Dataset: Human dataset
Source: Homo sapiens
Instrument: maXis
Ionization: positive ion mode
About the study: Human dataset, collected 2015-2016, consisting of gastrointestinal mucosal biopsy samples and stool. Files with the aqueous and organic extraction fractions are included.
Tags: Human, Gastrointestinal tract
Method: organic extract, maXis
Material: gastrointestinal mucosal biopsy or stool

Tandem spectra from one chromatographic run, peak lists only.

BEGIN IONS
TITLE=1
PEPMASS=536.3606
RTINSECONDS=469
95.082 4
109.098 4
111.113 6
121.097 2
123.113 2
135.113 3
137.130 2
147.113 2
149.126 3
155.005 8
168.951 2
173.018 2
184.066 2
191.181 2
198.047 4
216.056 5
321.308 7
322.312 3
339.209 2
364.350 19
365.352 7
377.334 3
395.344 100
396.347 33
397.349 11
475.309 2
533.421 4
534.425 6
END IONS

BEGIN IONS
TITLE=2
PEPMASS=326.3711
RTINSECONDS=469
129.011 2
139.074 2
139.109 2
142.093 2
149.018 2
149.135 3
156.930 2
161.982 2
178.005 2
179.110 2
184.201 5
186.217 32
187.219 3
197.943 2
208.136 2
209.116 2
210.881 2
215.883 2
217.192 2
217.886 2
219.129 2
221.099 2
222.052 2
237.284 2
241.118 2
247.237 2
251.176 2
268.170 2
269.810 2
289.283 2
324.206 2
326.371 100
END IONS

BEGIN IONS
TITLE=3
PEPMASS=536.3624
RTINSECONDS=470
95.084 3
98.982 3
109.098 4
123.115 2
135.116 2
137.127 3
142.022 2
155.006 5
173.015 2
216.059 5
321.308 5
364.351 18
365.352 8
395.345 100
396.348 24
397.353 5
475.317 3
533.422 5
536.359 2
END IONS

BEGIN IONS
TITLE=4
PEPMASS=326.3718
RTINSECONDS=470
69.063 2
95.081 2
99.039 2
100.070 2
105.064 2
109.888 3
111.021 3
111.111 2
119.081 2
121.099 2
123.128 2
128.008 2
133.096 2
146.058 3
156.992 2
160.856 2
181.157 3
184.201 9
186.217 33
187.217 3
205.036 2
205.857 2
215.877 2
215.908 2
223.911 2
225.129 2
230.856 2
233.148 2
233.901 2
238.877 2
243.883 2
273.963 2
290.898 2
291.207 2
312.053 2
326.372 100
END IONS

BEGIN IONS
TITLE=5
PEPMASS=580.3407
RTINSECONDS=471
95.081 4
98.980 11
109.096 6
111.110 9
121.097 7
137.127 4
142.116 4
149.028 5
155.003 20
157.047 4
173.017 20
181.053 5
184.066 12
195.169 4
199.986 5
244.951 5
260.037 6
265.253 5
292.234 5
301.125 5
304.112 4
321.302 9
322.303 5
354.191 8
362.329 7
384.265 5
395.338 100
396.340 39
397.343 7
408.336 13
411.162 4
449.978 4
475.300 5
476.310 7
506.323 6
531.263 6
END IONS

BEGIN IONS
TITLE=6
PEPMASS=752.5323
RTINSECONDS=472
91.052 13
119.080 16
129.068 8
130.127 8
131.078 8
133.096 25
135.115 16
146.975 9
147.106 10
155.099 11
159.112 9
163.141 12
175.135 7
184.065 48
185.124 8
189.154 11
203.172 32
204.090 8
215.169 8
269.215 9
285.216 7
307.289 18
312.318 8
330.270 7
361.259 100
362.263 34
389.294 17
390.297 11
392.282 42
393.278 13
484.269 8
495.388 12
611.524 15
613.530 7
614.532 7
629.140 7
END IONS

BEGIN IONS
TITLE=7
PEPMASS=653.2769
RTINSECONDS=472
124.992 17
131.086 10
141.071 10
184.067 100
185.068 10
198.147 11
261.135 10
275.226 10
303.176 10
337.010 27
337.060 10
341.127 10
350.125 11
357.219 13
391.061 23
393.072 53
417.352 11
426.800 11
449.308 10
469.097 14
471.106 13
478.312 21
487.105 10
506.337 10
523.144 28
525.164 12
541.161 14
579.207 72
580.214 31
581.215 15
582.231 11
595.200 10
597.217 14
635.262 15
648.397 11
651.308 13
END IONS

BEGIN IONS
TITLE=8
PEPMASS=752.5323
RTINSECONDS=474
97.058 21
123.101 14
131.079 20
133.094 15
134.102 11
135.112 13
137.091 14
146.978 14
147.108 11
155.002 12
171.105 11
173.126 17
184.065 73
189.155 11
201.152 12
203.171 20
204.184 15
227.167 16
269.215 14
280.261 10
287.253 11
294.306 22
307.287 22
313.248 10
361.260 100
362.266 54
363.271 29
387.266 12
389.293 22
392.274 58
393.292 15
495.355 10
551.483 11
611.521 19
613.527 11
697.464 12
END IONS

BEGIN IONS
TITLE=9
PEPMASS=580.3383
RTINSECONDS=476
98.979 9
104.102 15
116.023 8
124.993 9
136.924 8
144.092 9
155.005 17
173.013 30
184.066 100
185.068 27
208.959 10
242.025 9
267.151 15
268.159 11
285.160 12
286.157 9
293.203 9
294.310 9
301.123 13
304.179 8
304.751 8
305.212 9
321.302 18
337.165 9
394.865 8
395.336 59
396.342 22
398.353 8
404.002 8
408.330 17
465.218 15
478.312 11
560.383 14
577.336 9
578.291 8
578.395 27
END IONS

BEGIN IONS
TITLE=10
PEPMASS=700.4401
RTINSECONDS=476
121.097 3
124.996 3
184.069 100
185.071 5
247.235 2
262.132 2
311.139 3
311.252 2
313.266 7
339.282 22
340.288 5
364.253 5
519.361 3
700.441 10
END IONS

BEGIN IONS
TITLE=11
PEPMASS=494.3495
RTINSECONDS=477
98.101 4
104.106 4
123.040 3
129.085 4
137.055 5
150.095 3
155.957 3
163.097 4
167.174 4
168.106 4
179.176 4
184.067 8
207.010 4
210.984 6
213.957 5
225.146 4
231.998 4
239.238 4
263.112 4
281.315 4
294.117 4
322.340 100
323.344 28
324.357 7
340.348 19
340.413 3
355.306 4
367.327 3
390.290 5
420.307 5
476.335 7
477.335 8
491.300 4
491.314 4
492.287 4
494.352 7
END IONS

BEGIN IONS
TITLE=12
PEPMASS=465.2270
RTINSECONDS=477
98.982 9
112.026 8
120.973 8
123.035 9
157.962 10
163.069 10
168.922 9
168.973 10
170.028 9
173.997 9
178.992 8
184.944 22
186.941 24
188.935 8
190.867 9
225.036 10
231.054 9
235.002 9
247.947 9
251.112 8
282.022 8
292.293 9
294.308 14
295.312 13
297.255 9
309.114 12
312.320 11
313.264 14
345.230 10
353.262 9
363.294 11
409.163 15
421.254 8
445.340 9
449.298 8
465.225 100
END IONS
